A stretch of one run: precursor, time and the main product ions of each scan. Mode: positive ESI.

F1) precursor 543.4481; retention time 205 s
453.2997 100
485.1169 21
458.8980 11
461.0059 9
526.1295 8
511.3664 6
516.9802 5
436.6987 5
482.9080 5
486.1251 5

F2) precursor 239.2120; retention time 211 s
221.1945 100
133.0944 72
222.1545 33
177.1635 28
150.9917 21
203.2320 17
181.1354 17
135.1246 17
152.0459 15
195.1344 13

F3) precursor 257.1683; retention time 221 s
239.1551 100
143.1834 36
175.1163 35
240.0627 15
158.9545 13
199.1639 11
195.0147 10
257.1688 9
185.2204 8
144.1695 8

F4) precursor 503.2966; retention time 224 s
494.5466 100
485.1769 85
420.9896 51
459.1291 46
447.2291 42
444.0792 38
444.9835 27
414.9755 27
486.0449 23
445.8275 22

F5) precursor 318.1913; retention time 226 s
301.2543 100
113.0986 19
300.2423 13
260.1423 2
225.1334 1
276.9465 1
302.0583 1
190.8610 1
291.0822 1
88.0840 1

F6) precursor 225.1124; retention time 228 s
207.2365 100
153.1722 80
105.0317 27
198.0299 16
208.2265 16
165.2167 14
166.0795 12
97.0174 11
197.2317 9
125.1630 7

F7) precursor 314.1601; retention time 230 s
297.2422 100
296.2662 90
187.1822 65
269.0983 28
278.1964 27
182.0974 22
282.3491 16
149.1146 15
255.0159 15
225.2400 14

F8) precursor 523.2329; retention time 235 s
514.7592 100
465.0070 44
504.9796 33
515.3768 29
440.8275 25
463.0192 21
465.7825 17
339.8151 10
438.0812 8
371.1902 7

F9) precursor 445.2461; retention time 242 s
429.0510 100
387.2119 27
362.9539 15
427.3060 15
385.0487 9
343.0482 5
387.9976 5
385.8563 5
430.0222 5
404.4336 5

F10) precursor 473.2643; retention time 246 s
417.2335 100
415.2122 59
357.1964 40
414.4984 26
455.1260 18
371.2189 13
413.1975 12
437.1106 11
456.1140 10
373.2775 9

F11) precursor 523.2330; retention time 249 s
465.0389 100
487.0696 25
463.1918 20
462.5301 18
506.3979 17
505.2924 17
514.6990 16
476.4456 15
465.9634 13
437.9715 13

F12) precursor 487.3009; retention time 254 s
371.1621 100
128.9539 16
372.1646 16
305.0538 9
410.9882 9
360.9065 8
271.1493 8

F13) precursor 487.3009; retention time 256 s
371.1945 100
429.2392 52
469.2325 45
427.1035 35
403.0379 30
478.8047 30
428.5222 26
470.8551 23
431.1255 19
372.2142 19

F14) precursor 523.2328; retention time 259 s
465.1088 100
481.7640 9
505.5196 8
504.6845 8
437.9373 7
486.9614 7
462.9151 6
476.4245 6
378.1405 6
441.0535 5

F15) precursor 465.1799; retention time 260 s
433.1399 100
387.1575 61
409.0889 47
331.2267 5
377.1477 4
424.2885 1

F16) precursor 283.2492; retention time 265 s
133.0857 100
104.9929 64
224.9363 28
131.9246 27

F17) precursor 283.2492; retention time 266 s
265.2719 100
177.2222 53
133.1162 43
239.3037 15
89.0195 13
255.1643 10
266.1755 9
221.2266 9
209.2143 9
195.2185 7

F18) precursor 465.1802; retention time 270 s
433.0807 100
387.1192 65
409.0375 20
331.0546 4
376.9901 2
369.1913 1

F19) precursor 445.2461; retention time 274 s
429.0851 100
387.1678 15
362.9176 13
436.9846 11
427.4171 11
384.9984 8
403.9939 6
360.7979 5
407.0516 5
420.2761 4

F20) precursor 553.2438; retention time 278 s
495.1345 100
512.7480 14
471.0316 14
493.0973 14
509.4987 12
535.1309 8
467.9062 7
541.6346 6
542.3709 6
511.0215 5

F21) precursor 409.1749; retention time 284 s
391.0270 100
351.1430 34
392.0430 31
353.2256 25
165.1169 20
326.9201 18
365.3282 17
349.1135 17
373.2719 17
377.0854 12

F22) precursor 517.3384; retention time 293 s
499.2378 100
457.2050 73
458.9651 70
500.4097 64
432.1689 40
472.9343 39
475.0552 37
371.1511 35
128.9503 30
460.0368 28

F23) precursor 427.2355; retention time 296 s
269.2174 100
333.9974 89
418.8840 27
409.1505 26
287.1751 26
368.9154 25
129.0622 18
367.1451 15
334.8587 13
410.3243 13

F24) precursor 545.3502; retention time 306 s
488.1718 100
495.3177 27
489.2134 15
482.4148 15
478.2397 11
487.2497 9
490.7745 6
485.2992 6
486.4461 6
529.4573 5

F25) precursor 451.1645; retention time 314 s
395.0518 100
387.1374 51
433.1120 45
331.1616 5
377.1566 3
358.2206 2
434.1819 2
392.9585 2
339.0302 1

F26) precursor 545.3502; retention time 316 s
478.4776 100
512.3226 24
499.0370 24
487.2529 16
364.3223 14
430.2197 13
539.4070 12
488.1105 12
445.1156 11
504.2235 9

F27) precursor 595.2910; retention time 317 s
481.1746 100
425.1128 21
539.2281 10
117.0099 8
128.9540 5
371.1645 4
338.3893 2
522.9766 2
322.8470 2
130.0884 2

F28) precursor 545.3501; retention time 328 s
478.1072 100
478.7407 36
472.7375 14
479.3607 11
462.7921 4
495.3554 4
461.6734 4
471.2970 4
320.2486 2
291.8441 2

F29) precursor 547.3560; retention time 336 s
530.3716 100
529.2809 34
488.2928 33
487.1880 31
538.5029 23
489.0633 23
467.2314 22
503.0536 21
541.3019 20
461.9982 19

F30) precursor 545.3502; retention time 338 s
445.2576 100
459.3225 74
478.6702 51
485.1247 19
487.4145 18
528.4271 17
498.9295 15
501.2056 12
421.3052 11
509.3473 8

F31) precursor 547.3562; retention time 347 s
530.2516 100
487.2053 49
529.2981 48
538.2413 18
489.2265 17
462.9787 12
446.6624 12
488.1815 11
503.3596 11
388.0445 10

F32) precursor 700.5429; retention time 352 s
634.7410 100
214.2247 73
629.0764 11
620.1119 2
221.1462 2
605.4637 2
251.7192 2
335.1910 1
243.1561 1

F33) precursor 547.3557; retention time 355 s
530.4169 100
529.4800 79
538.5791 69
488.3075 54
487.3074 46
503.2842 36
535.4250 22
489.3096 19
415.9287 16
465.8555 16

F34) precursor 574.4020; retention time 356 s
524.7101 100
520.4023 39
487.2603 36
502.7434 15
411.3496 10
557.4666 10
410.4132 8
507.4381 8
556.3788 7
381.2918 7

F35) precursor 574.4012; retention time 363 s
481.1221 100
487.3066 38
481.8226 14
431.3564 12
472.9758 7
565.6858 7
467.0352 6
502.7794 6
524.9171 4
273.7301 4

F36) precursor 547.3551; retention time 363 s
530.4164 100
487.3079 81
529.4924 69
488.4644 55
511.5633 38
538.6221 31
541.3260 26
462.0391 21
229.8024 19
177.0559 16

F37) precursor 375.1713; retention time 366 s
319.1096 100
263.0471 57
375.1723 55
320.1139 2

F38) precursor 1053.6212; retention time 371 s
997.4333 100
319.0984 86
263.0262 79
430.0968 75
859.8087 74
795.7826 68
715.8653 67
173.0487 66
895.1025 65
158.8434 65

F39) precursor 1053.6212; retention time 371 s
995.5273 100
509.3335 64
567.1649 50
997.4338 20
551.2484 9
993.9120 7
585.1691 7
998.6466 6
996.3146 4
1025.8077 4

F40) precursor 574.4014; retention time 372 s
481.1160 100
481.7393 28
487.2287 26
472.5591 11
482.3461 9
431.1828 8
565.5253 7
467.2708 5
501.8129 5
508.1487 4

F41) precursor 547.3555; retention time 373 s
488.4106 100
487.2811 85
530.3250 50
541.2440 44
529.6340 41
532.3762 18
243.2560 14
431.4184 13
503.2952 13
317.2342 12

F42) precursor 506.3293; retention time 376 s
489.3059 100
488.6782 13
399.7986 11
433.3009 1

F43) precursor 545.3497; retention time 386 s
491.7939 100
487.5864 78
371.3662 16
536.7236 16
386.2136 8
221.1523 7
459.4001 6
342.2553 6
527.3419 5
529.9898 5

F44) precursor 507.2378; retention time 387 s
399.9602 100
414.7540 34
499.0197 14
490.4396 9
400.9171 9
458.7931 5
489.4277 4
449.0810 4
447.1563 3
424.9359 3

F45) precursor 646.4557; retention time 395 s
133.0859 100
177.1122 43
102.0673 22
221.1383 14
155.0989 13
124.0805 13
199.1253 8
175.0963 6
146.0940 5
131.0703 5

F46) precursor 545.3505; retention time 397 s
527.4104 100
184.1003 61
491.7246 40
487.2614 31
185.0862 18
485.2102 14
486.2166 13
371.2955 9
501.1423 9
462.9583 9

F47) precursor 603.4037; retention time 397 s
532.1781 100
503.1351 31
545.2706 22
526.4951 12
503.8166 8
494.5807 2
533.1551 1

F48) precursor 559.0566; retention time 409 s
133.0860 100
177.1120 43
102.0674 20
124.0806 14
199.1251 10
221.1387 10
155.0993 9
146.0937 7
131.0703 4
117.0912 4

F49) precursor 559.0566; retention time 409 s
488.0480 100
458.9122 58
482.4412 15
459.7475 5
450.3850 4
549.8884 2

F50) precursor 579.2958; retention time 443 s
465.1544 100
523.2054 57
521.2916 27
301.1986 6
409.1783 6
579.2888 5
520.5998 4
535.2335 3
519.3133 2
390.9867 2

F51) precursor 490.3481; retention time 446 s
378.0946 100
321.0283 53
377.0910 46
434.1567 40
322.0319 29
147.0201 12
164.9214 12
268.2704 6
217.8997 6
433.1593 6

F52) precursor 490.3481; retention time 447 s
434.1277 100
378.0387 53
377.0116 30
433.0724 23
473.3080 4
472.2404 3
435.2319 3
431.5014 2
405.1832 2
430.3631 1

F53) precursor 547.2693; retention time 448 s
529.4150 100
530.3785 61
487.3378 60
528.4808 35
184.0971 31
489.2246 21
488.3745 19
465.1048 16
462.1035 15
547.2775 15

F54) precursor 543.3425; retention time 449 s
487.1580 100
436.7251 36
485.0666 15
543.3497 10
461.0912 7
428.3267 5
525.2677 4
534.8657 3
402.7097 3
405.3165 3

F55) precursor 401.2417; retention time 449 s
173.0331 100
132.0067 16
343.1892 11
156.0068 11
114.9798 3
132.9907 3
191.0439 3
401.2426 1

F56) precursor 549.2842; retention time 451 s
493.2113 100
491.2931 66
435.2663 41
531.4413 11
530.6100 10
489.2770 8
541.0144 7
464.1498 5
523.0822 5
465.0616 5

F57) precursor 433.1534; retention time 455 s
377.0515 100
335.1393 40
321.0083 24
279.0541 22
244.9490 9
215.0995 8
223.0229 7
271.1747 7
326.7227 5
159.0753 2

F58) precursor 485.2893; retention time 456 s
133.0822 100
351.1944 40
333.1833 17
169.1033 13
147.0737 10
335.2123 8
187.1218 6
467.3037 5
139.0364 4
279.1489 4

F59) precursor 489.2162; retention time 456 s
377.0911 100
489.2169 61
321.0285 36
433.1537 25
147.0203 7
128.9537 3
393.1528 2
273.1810 2
436.1291 2
172.9812 2

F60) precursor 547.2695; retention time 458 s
491.1534 100
529.4930 43
530.4516 36
528.4295 21
489.1968 15
487.0992 15
465.2918 7
487.8758 6
503.2275 6
184.0821 5

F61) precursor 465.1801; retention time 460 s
258.9912 100
409.1583 35
213.0483 28
447.3822 2
194.9922 2
380.7828 1
433.2725 1
448.4361 1

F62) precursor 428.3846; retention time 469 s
173.0331 100
98.9839 69
371.1624 43
208.9531 32
343.1316 29
359.0280 18
128.9532 18
341.0188 17
132.0059 13
309.2784 11

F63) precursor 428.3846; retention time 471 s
318.9705 100
371.2488 68
341.0401 67
173.0409 64
370.2574 36
410.2594 33
369.1277 27
411.3771 23
343.1132 21
359.0074 18

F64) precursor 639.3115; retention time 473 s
583.2492 100
527.1866 28
582.2460 21
639.3115 17
526.1841 13
394.0897 8
395.0919 6
393.0864 4
338.0273 3
337.0238 3

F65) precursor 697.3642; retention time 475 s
659.2870 100
660.2865 22
581.2402 12
413.0339 5
184.0853 4
675.2664 4
240.7824 4
305.8430 4
523.1552 4
376.0581 4

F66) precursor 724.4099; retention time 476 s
637.3140 100
665.3592 19
638.3355 17
707.4319 13
706.5315 13
659.4532 12
675.4019 9
673.9351 8
693.5463 7
184.1339 7

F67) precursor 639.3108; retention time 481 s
583.2494 100
527.1863 29
582.2462 22
639.3120 16
526.1838 15
394.0898 8
395.0921 7
393.0869 4
471.1239 3
338.0277 3

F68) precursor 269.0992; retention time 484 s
251.1573 100
233.1254 22
210.2007 22
209.1654 21
252.2508 13
227.1545 13
149.1940 12
187.0404 11
210.9778 9
109.1460 8

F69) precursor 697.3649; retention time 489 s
612.2712 100
681.5897 92
639.3664 89
679.5012 85
680.5607 82
599.5748 74
637.3975 67
638.3478 65
615.1968 61
577.5973 36

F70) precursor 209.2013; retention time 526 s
191.0919 100
149.1229 58
167.0578 54
139.1624 30
154.0954 5
166.2112 5
192.1668 3
151.1798 3
129.0416 2
121.1289 2

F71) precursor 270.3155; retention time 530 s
252.3155 100
228.1092 56
253.2206 39
212.1260 33
226.1489 20
170.2163 17
81.0949 11
156.1695 10
229.1650 9
208.1826 7

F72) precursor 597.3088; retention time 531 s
128.9533 100
455.1349 98
357.1466 93
136.8843 42
311.9500 41
287.3023 39
499.3280 36
287.3401 32

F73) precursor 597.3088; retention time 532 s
515.1269 100
539.1240 77
455.1587 54
512.0781 51
507.5824 48
579.7755 46
547.2121 32
387.2083 29
553.3377 25
578.7062 23

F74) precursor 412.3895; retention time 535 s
301.1416 100
128.9536 99
311.2932 29
395.3982 25
366.2649 20
242.1400 18
268.8909 17
120.0130 17
279.8123 16
281.7698 15

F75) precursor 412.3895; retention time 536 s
395.2151 100
301.1198 81
354.2504 80
353.2782 56
352.3677 52
326.7797 51
311.2742 43
371.1624 38
376.3968 31
370.2102 31

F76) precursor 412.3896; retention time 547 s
311.2944 100
301.1412 44
295.1949 26
371.2193 14
313.2062 9
189.0170 8
395.3996 6
133.9827 5
128.9536 5
244.9295 4

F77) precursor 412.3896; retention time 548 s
311.2566 100
371.1744 55
354.1935 47
353.2425 46
394.4645 25
395.4244 25
301.1105 22
295.1590 11
352.2484 9
363.3438 7

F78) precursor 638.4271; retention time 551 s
582.2881 100
354.1911 69
353.1877 55
526.2259 22
165.0308 13
581.2848 12
297.1249 9
241.0631 6
525.2245 5
526.1639 5

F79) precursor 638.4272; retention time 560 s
582.2917 100
354.1911 87
353.1877 64
582.2144 26
526.2289 23
165.0311 14
526.1667 12
581.2889 11
297.1254 10
298.1281 8

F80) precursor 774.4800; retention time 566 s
692.4136 100
689.1796 93
690.1234 63
714.3526 62
693.2456 62
716.5314 58
730.6027 53
715.2765 35
749.4182 34
756.6239 34

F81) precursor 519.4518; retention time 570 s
459.1202 100
461.0927 67
435.0481 49
477.3057 45
501.2150 43
437.1832 38
433.9576 25
343.2567 24
464.2662 20
492.5842 18

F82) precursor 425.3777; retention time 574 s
407.2987 100
285.2320 32
339.2954 22
369.2762 21
191.1254 21
229.1961 20
231.2804 19
257.2759 19
383.2596 17
127.1140 16

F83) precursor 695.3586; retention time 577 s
613.1730 100
621.3370 69
504.2754 69
637.2602 67
677.2577 58
635.2072 55
610.4174 50
457.1858 50
460.2677 48
461.3148 40

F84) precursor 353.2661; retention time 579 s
335.3894 100
294.9519 55
269.0313 17
227.1507 16
220.1560 14
219.2272 14
317.3901 13
251.1139 13
163.0360 11
323.1932 11

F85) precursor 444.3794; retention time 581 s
426.3398 100
427.2279 57
386.2184 54
175.0030 53
360.0237 43
401.1769 37
359.0447 27
329.1703 26
299.2856 26
370.3784 26

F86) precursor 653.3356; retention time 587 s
369.1824 100
447.1693 33
181.0260 20
653.3427 19
597.2170 19
541.1582 10
621.3096 5
353.1873 3
267.1508 3
409.0632 3

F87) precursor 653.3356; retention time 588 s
369.0959 100
597.1718 28
447.1064 25
621.2482 2
391.0066 1
541.1594 1

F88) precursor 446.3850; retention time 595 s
430.1372 100
360.9293 61
429.2325 49
446.3854 44
391.1101 33
365.0008 33
428.2953 25
335.0530 17
419.9602 17
364.1735 16

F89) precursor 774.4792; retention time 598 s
689.1465 100
714.3326 72
730.2637 68
692.0609 67
693.1410 46
717.1203 44
756.8455 43
716.1671 41
715.2955 40
731.2531 38

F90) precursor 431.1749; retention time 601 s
375.1147 100
161.0159 84
311.2704 45
225.0144 39
319.0421 38
335.1550 27
179.0140 15
312.3130 12
413.2299 8
243.1376 5

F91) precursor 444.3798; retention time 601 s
173.0330 100
128.9536 33
175.0288 32
311.2944 19
386.2400 14
132.0056 13
174.0394 11
163.0774 9
325.3289 9
301.9234 7

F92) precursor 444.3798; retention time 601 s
426.2632 100
172.9866 57
387.1081 49
174.9798 42
311.3638 41
427.2266 36
362.8596 33
386.1779 33
385.1480 26
359.4460 23

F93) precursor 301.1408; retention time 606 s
283.2340 100
284.3006 38
245.2719 32
241.1335 21
231.1448 15
270.1252 14
227.2259 12
244.1151 11
171.0079 11
121.0992 10

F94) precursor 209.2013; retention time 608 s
191.1031 100
149.0206 52
139.0665 38
167.0261 35
151.1147 7
149.9328 7
152.1362 6
109.1413 5
175.1528 5
167.9985 3

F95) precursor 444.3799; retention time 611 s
173.0331 100
128.9534 18
174.0394 15
132.0065 13
156.0068 13
311.2942 10
386.2301 9
174.0268 8
175.0285 7
219.1360 4

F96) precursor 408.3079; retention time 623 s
362.3165 100
250.1427 69
221.1990 68
249.2054 38
266.2423 37
390.3099 30
323.0697 21
220.1970 18
348.1569 18
296.1905 17

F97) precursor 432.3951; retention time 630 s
313.3009 100
432.3949 66
312.2978 60
311.2945 23

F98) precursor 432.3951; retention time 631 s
313.2511 100
312.2534 76
311.2577 28
415.3149 2
272.2539 2
320.9429 2
400.3405 2
314.2151 1
322.9190 1

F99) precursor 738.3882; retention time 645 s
548.2095 100
520.2444 88
653.0212 53
302.0924 39
721.2614 28
720.3397 19
679.0881 15
657.0382 15
655.5871 15
656.3315 14

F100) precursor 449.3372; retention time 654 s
431.3930 100
290.0547 28
390.7047 26
364.9352 24
389.3855 23
422.7846 21
364.1372 21
128.8922 20
367.1095 20
391.3296 19

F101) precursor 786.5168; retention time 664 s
705.4113 100
728.3098 25
729.3983 24
742.3934 19
704.2708 18
701.3063 17
726.4431 17
768.6437 15
743.2025 15
601.7445 13

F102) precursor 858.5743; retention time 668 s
773.3189 100
776.5470 93
552.2614 52
771.4352 35
777.4915 35
574.1567 29
840.6271 28
537.7216 26
814.9794 26
551.1924 23

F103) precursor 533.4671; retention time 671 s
475.3251 100
448.2358 52
515.3779 29
516.5620 28
524.7189 27
226.9906 22
490.5331 19
476.4934 19
466.2983 17
492.2749 15

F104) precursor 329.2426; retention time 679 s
311.2455 100
252.9841 62
251.0339 43
271.0905 16
255.2419 15
118.1327 15
311.9531 14
283.1909 14
270.0930 13
269.2185 10

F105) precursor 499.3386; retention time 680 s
164.9206 100
323.2253 62
329.2417 53
128.9537 42
107.9665 30
259.2935 26
386.7099 23
490.1678 22

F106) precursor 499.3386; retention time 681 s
414.2524 100
481.3940 53
441.2873 48
439.0503 31
415.1931 28
357.1898 21
482.2885 18
372.2264 15
469.3805 15
443.3250 14

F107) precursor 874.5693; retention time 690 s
770.5983 100
792.4797 86
793.3132 55
857.3109 49
830.1804 43
790.0262 41
849.4321 40
524.2241 39
816.1469 37
788.9402 35

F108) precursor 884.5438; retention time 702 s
799.1676 100
595.5571 92
803.2040 60
826.7618 53
866.7545 52
621.4766 51
825.6358 48
287.0283 40
797.6257 39
824.2136 39

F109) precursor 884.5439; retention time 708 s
621.4974 100
286.9636 58
799.3307 45
803.2803 34
826.3517 24
866.7024 18
867.5720 18
827.3912 17
852.9368 16
824.4780 15

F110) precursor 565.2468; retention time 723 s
509.1501 100
335.1154 19
271.1649 10
453.0786 7
279.0558 6
241.1345 4
215.1008 4
159.0231 1
243.1471 1
377.1464 1

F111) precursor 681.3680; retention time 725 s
622.3804 100
621.4241 26
625.3600 9
644.9045 5
640.2144 5
596.1188 4
395.3560 3
639.4587 3
419.2643 3
605.8943 3

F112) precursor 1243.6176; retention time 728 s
622.2909 100
623.2816 62
621.2815 57
509.1655 3
566.2350 3
567.2445 3
434.2059 2
433.1293 1
454.2613 1
377.0640 1

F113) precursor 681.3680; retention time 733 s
622.3549 100
621.3656 25
681.3770 16
538.3649 12
639.3933 11
219.2566 9
583.3286 8
315.3112 8
297.3644 8
596.7505 6

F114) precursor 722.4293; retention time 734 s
705.4573 100
621.1864 19
183.9767 15
641.1337 15
661.1819 15
636.8761 14
664.4951 14
704.4467 14
637.5590 13
662.2358 13

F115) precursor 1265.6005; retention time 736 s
644.3334 100
645.4096 58
643.3221 50
1180.5475 1

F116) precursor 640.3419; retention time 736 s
623.4763 100
555.0931 21
542.4922 14
584.3041 13
622.5138 13
564.4376 10
559.0839 10
582.2190 9
580.5234 8
434.1313 7

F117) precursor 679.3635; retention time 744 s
661.3012 100
620.9852 87
597.2401 84
662.5337 63
532.3174 39
527.8231 26
614.0305 16
518.2842 16
622.3585 14
636.1135 13

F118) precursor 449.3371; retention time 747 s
431.3317 100
391.0217 98
449.3309 79
365.1000 57
363.9218 56
367.0659 55
432.2188 53
389.4421 51
440.6796 45
433.1313 38

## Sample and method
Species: Homo sapiens
Instrument: LTQ Orbitrap Velos
Material: cultured cells (lipid extract)
Method: positive ion mode lipidomics, LC-MS/MS
Strain: Huh7 cell line
Time: 48 h post infection
Treatment: Zika virus infection
Title: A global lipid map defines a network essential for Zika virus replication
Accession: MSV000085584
